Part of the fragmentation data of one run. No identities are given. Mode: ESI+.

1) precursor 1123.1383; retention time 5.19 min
136.0763=1000
197.1290=948
169.1342=948
730.9529=917
441.3062=866
310.2129=839
731.4552=817
120.0811=740
231.1710=715
213.1598=671

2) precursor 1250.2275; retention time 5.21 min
428.2133=1000
136.0752=333
429.2190=293
331.1609=246
415.2374=216
233.0962=188
217.1338=181
226.1202=178
245.1303=155
226.1560=131

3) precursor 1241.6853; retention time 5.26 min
136.0755=1000
1151.6970=814
1131.5781=782
864.4502=776
730.9515=748
734.3764=702
864.9514=673
649.3218=648
1131.0739=643
1241.6801=636

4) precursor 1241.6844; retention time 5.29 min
1151.6959=1000
441.3062=968
136.0761=943
864.4498=855
734.3761=736
864.9505=689
807.9124=679
649.3230=648
1131.5753=645
731.4536=621

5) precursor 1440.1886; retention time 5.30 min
415.2350=1000
136.0757=302
211.1439=301
159.0925=260
416.2361=259
313.1500=236
183.1494=235
950.9590=208
951.4590=177
662.2910=161

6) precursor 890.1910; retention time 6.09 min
269.1719=1000
644.0107=675
270.1762=132
645.0107=78
136.0737=39
110.0721=34

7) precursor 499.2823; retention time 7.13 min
459.2494=1000
339.2931=273
184.0740=214
475.2200=156
460.2480=125
441.2438=124
379.2836=84
194.9971=83
340.2954=59
476.2137=55

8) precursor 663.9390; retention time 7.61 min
184.0724=1000
133.0864=751
89.0608=496
144.0752=333
177.1123=323
333.1900=323
365.1057=320
289.1642=227
117.0908=195
377.2223=179

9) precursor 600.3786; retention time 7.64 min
600.3785=1000
89.0605=51
597.8745=46
597.3674=39
133.0860=38
144.0770=34
283.2678=31
333.1906=30
289.1640=28
166.0894=19

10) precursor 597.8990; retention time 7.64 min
133.0849=1000
89.0604=751
177.1131=701
144.0767=544
221.1384=384
333.1890=327

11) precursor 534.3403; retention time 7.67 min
534.3373=1000
231.0852=130
531.8328=100
177.1111=69
133.0859=57
333.1896=50
89.0614=49
531.3262=47
144.0786=46
303.1831=35

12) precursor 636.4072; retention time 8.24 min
636.4048=1000
377.2161=35
184.0735=26
289.1614=23
133.0870=22
633.8940=20
89.0600=19
333.1869=19

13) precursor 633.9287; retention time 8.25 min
89.0613=1000
177.1116=787

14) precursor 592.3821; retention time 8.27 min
592.3802=1000
184.0731=222
367.2507=31
133.0875=28
144.0736=22
589.8771=20
590.8622=14

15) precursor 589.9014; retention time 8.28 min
587.5519=1000
184.0718=977
133.0882=461
144.0751=379

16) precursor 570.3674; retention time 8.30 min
570.3665=1000
133.0882=89
89.0609=65
568.3682=41

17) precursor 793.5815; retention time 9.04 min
421.2928=1000
395.2791=392
422.2926=272
184.0750=182
605.5515=181
606.5619=123
365.1066=103
396.2803=79
423.3020=47

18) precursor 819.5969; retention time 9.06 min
184.0736=1000
421.2923=819
422.2945=247
185.0784=78
365.1122=44
124.9995=38

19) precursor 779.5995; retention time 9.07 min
421.2928=1000
422.2961=289
381.2986=119
423.3020=45
365.1095=42
382.2999=21

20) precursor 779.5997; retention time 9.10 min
421.2928=1000
422.2959=299
381.2961=172
382.3021=41
423.3041=24
422.2426=19
365.1122=17
184.0721=16

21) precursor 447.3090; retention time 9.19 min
447.3077=1000
145.0852=102
337.2831=48
338.2786=44

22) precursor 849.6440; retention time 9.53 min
449.3232=1000
423.3098=415
450.3268=284
424.3126=91
365.1013=51
451.3310=38

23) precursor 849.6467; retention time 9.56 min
449.3235=1000
450.3281=376
423.3098=351
424.3142=152
365.1079=84
451.3310=55

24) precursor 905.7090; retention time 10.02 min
477.3552=1000
451.3380=402
478.3586=347
452.3423=121
479.3696=56
453.3437=24

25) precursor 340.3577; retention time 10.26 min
340.3584=1000
184.0734=400
236.2378=235
124.9991=169
264.2706=121
102.0935=58
98.9841=55
237.2350=45
88.0763=44
256.2652=39

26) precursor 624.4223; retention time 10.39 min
622.0286=1000
540.0062=116
477.9899=47
558.0170=46
393.9702=27
475.9919=27
455.9886=25
413.9761=16
541.0077=14
415.9692=14

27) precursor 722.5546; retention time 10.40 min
722.5537=1000
722.4518=17

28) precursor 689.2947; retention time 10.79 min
521.3823=1000
522.3867=401
411.3486=139
523.3932=70
271.1960=67
547.4760=53

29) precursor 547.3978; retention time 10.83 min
547.3983=1000
243.1598=203
437.3665=186
409.3322=173
265.1397=133
459.3502=95
410.3338=76
438.3616=69
494.0062=58
285.2408=54

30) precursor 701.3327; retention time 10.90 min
533.4172=1000
534.4215=414
365.1068=125
699.5147=64
535.4205=50

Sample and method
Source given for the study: food metagenome
Acquired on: maXis
Run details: material: yogurt; extract: ethanol; method: C18 reversed-phase UHPLC, maXis Impact, positive mode
Data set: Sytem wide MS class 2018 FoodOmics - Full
